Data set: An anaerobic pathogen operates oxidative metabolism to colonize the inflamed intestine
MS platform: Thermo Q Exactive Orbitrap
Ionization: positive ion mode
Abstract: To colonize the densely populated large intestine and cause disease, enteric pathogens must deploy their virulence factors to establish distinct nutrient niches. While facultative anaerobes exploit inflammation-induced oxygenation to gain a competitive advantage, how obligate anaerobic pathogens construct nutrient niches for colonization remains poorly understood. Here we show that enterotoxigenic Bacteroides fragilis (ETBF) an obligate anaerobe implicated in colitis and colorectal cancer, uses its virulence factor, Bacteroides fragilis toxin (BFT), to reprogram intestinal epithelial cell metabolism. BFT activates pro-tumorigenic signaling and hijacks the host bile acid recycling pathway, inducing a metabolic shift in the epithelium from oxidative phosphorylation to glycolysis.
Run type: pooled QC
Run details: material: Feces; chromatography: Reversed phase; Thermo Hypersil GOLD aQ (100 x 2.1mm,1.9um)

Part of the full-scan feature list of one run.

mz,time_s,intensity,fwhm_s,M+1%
118.0862,709,2.2e6,3,-
83.0609,712,1.5e6,6,-
118.0861,712,2.4e6,2,-
480.2778,712,3.6e6,3,29
538.2809,712,1.3e6,3,27
498.2884,712,1.0e6,3,30
336.2379,712,9.8e5,3,16
319.2114,712,8.2e5,3,19
591.3177,713,1.3e6,3,38
118.0861,713,2.3e6,2,-
406.2952,714,3.2e6,3,25
507.2736,715,8.5e5,3,25
118.0862,715,2.2e6,1,-
716.8734,716,1.3e6,2,9
573.7004,716,1.3e6,3,3
573.9009,716,1.2e6,2,-
716.6228,716,9.3e5,3,119
573.4998,716,8.1e5,3,-
118.0862,716,2.2e6,3,-
529.2944,718,2.5e6,3,29
118.0861,718,2.1e6,2,-
621.9360,720,1.0e6,3,4
622.1366,720,9.2e5,2,-
118.0862,721,2.1e6,1,-
593.3335,722,4.8e6,2,35
480.2779,722,6.2e6,3,29
516.2992,722,4.5e6,3,-
534.3291,722,3.4e6,2,-
636.0621,723,2.0e6,2,41
635.8114,723,1.4e6,3,109
83.0609,723,1.3e6,12,-
847.4125,723,1.1e6,2,126
467.2864,725,1.3e6,3,21
118.0862,726,2.3e6,5,-
650.7054,726,1.8e6,3,104
596.3171,726,3.2e6,3,-
745.1446,726,2.4e6,3,50
744.8937,726,1.9e6,3,105
596.1168,726,1.9e6,2,21
499.2918,727,4.9e6,4,16
